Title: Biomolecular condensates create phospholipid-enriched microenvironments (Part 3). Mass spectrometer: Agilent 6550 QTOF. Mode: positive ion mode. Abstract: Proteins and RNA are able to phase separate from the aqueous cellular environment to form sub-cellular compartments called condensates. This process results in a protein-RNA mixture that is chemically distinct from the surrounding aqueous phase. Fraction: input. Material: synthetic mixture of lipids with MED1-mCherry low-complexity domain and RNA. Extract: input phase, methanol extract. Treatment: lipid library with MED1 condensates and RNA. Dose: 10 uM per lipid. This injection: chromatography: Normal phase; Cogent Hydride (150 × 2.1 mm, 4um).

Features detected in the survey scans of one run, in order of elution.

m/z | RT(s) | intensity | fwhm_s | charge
252.151 | 120 | 1.9e4 | 8 | -
314.271 | 120 | 1.7e4 | 42 | -
289.248 | 120 | 1.7e4 | 23 | -
341.270 | 120 | 1.5e4 | 39 | -
253.179 | 120 | 1.5e4 | 33 | -
349.346 | 120 | 1.5e4 | 44 | -
342.303 | 120 | 1.4e4 | 45 | -
322.294 | 120 | 1.4e4 | 30 | -
165.090 | 120 | 1.3e4 | 33 | -
318.227 | 120 | 1.2e4 | 29 | -
369.302 | 120 | 1.2e4 | 36 | -
388.304 | 120 | 1.0e4 | 25 | -
185.154 | 120 | 9.8e3 | 35 | -
270.248 | 120 | 9.4e3 | 17 | -
455.377 | 120 | 9.0e3 | 13 | -
327.254 | 121 | 1.7e4 | 44 | -
323.186 | 121 | 1.7e4 | 49 | -
227.129 | 121 | 1.4e4 | 13 | -
123.044 | 121 | 1.1e4 | 33 | -
227.052 | 121 | 1.1e4 | 17 | -
235.169 | 121 | 1.1e4 | 29 | -
235.131 | 121 | 1.0e4 | 33 | -
121.101 | 121 | 9.5e3 | 19 | -
138.092 | 121 | 9.1e3 | 40 | -
349.018 | 121 | 8.4e3 | 24 | -
284.227 | 121 | 8.1e3 | 7 | -
346.010 | 122 | 3.1e4 | 61 | -
236.128 | 122 | 2.6e4 | 58 | -
274.201 | 122 | 2.5e4 | 38 | -
432.239 | 122 | 2.2e4 | 39 | -
163.147 | 122 | 1.9e4 | 35 | -
89.070 | 122 | 1.9e4 | 36 | -
171.137 | 122 | 1.8e4 | 47 | -
355.321 | 122 | 1.8e4 | 49 | -
327.249 | 122 | 1.7e4 | 8 | -
254.141 | 122 | 1.6e4 | 44 | -
824.618 | 122 | 1.2e4 | 41 | -
309.280 | 122 | 1.0e4 | 41 | -
381.336 | 122 | 8.9e3 | 26 | -
317.057 | 123 | 3.1e4 | 38 | -
311.256 | 123 | 2.4e4 | 43 | -
239.156 | 123 | 2.3e4 | 35 | -
181.159 | 123 | 2.3e4 | 31 | -
341.304 | 123 | 2.1e4 | 60 | -
569.436 | 123 | 1.8e4 | 49 | -
355.286 | 123 | 1.7e4 | 50 | -
339.289 | 123 | 1.6e4 | 41 | -
308.284 | 123 | 1.4e4 | 27 | -
332.243 | 123 | 1.4e4 | 30 | -
360.274 | 123 | 1.2e4 | 35 | -
300.218 | 123 | 1.1e4 | 42 | -
427.375 | 123 | 1.1e4 | 39 | -
281.178 | 123 | 1.0e4 | 9 | -
411.383 | 123 | 9.7e3 | 28 | -
323.295 | 123 | 8.8e3 | 31 | -
370.296 | 123 | 8.6e3 | 14 | -
276.195 | 124 | 3.0e4 | 52 | -
371.315 | 124 | 2.8e4 | 55 | -
89.034 | 124 | 2.7e4 | 53 | -
231.177 | 124 | 2.1e4 | 30 | -
256.192 | 124 | 1.7e4 | 32 | -
309.172 | 124 | 1.7e4 | 47 | -
265.182 | 124 | 1.4e4 | 38 | -
369.336 | 124 | 1.4e4 | 38 | -
369.257 | 124 | 1.2e4 | 45 | -
357.302 | 124 | 1.0e4 | 6 | -
706.453 | 124 | 9.4e3 | 25 | -
207.137 | 124 | 9.4e3 | 24 | -
383.318 | 124 | 8.8e3 | 30 | -
771.570 | 124 | 8.7e3 | 8 | -
207.065 | 125 | 2.7e4 | 44 | -
249.185 | 125 | 2.5e4 | 40 | -
250.134 | 125 | 1.1e4 | 20 | -
241.145 | 125 | 1.0e4 | 20 | -
252.124 | 125 | 9.7e3 | 29 | -
537.419 | 125 | 9.6e3 | 11 | -
414.287 | 125 | 9.5e3 | 35 | -
397.368 | 125 | 9.3e3 | 39 | -
832.636 | 126 | 3.0e4 | 17 | 1
367.991 | 126 | 2.6e4 | 46 | -
267.124 | 126 | 1.8e4 | 44 | -
385.324 | 126 | 1.1e4 | 23 | -
267.215 | 127 | 2.5e4 | 8 | -
218.104 | 127 | 2.1e4 | 18 | -
355.232 | 127 | 1.5e4 | 43 | -
729.592 | 127 | 1.3e4 | 26 | -
808.623 | 127 | 1.2e4 | 40 | -
124.112 | 127 | 1.1e4 | 19 | -
732.547 | 127 | 1.1e4 | 12 | -
440.359 | 127 | 1.1e4 | 23 | -
428.304 | 127 | 9.4e3 | 15 | -
602.454 | 127 | 7.6e3 | 29 | -
199.187 | 128 | 1.3e4 | 26 | -
399.347 | 128 | 9.7e3 | 26 | -
281.173 | 128 | 9.2e3 | 10 | -
303.246 | 128 | 8.5e3 | 10 | -
810.559 | 129 | 1.1e4 | 10 | -
166.096 | 129 | 1.0e4 | 6 | -
184.169 | 130 | 2.0e4 | 27 | -
382.989 | 130 | 1.3e4 | 35 | -
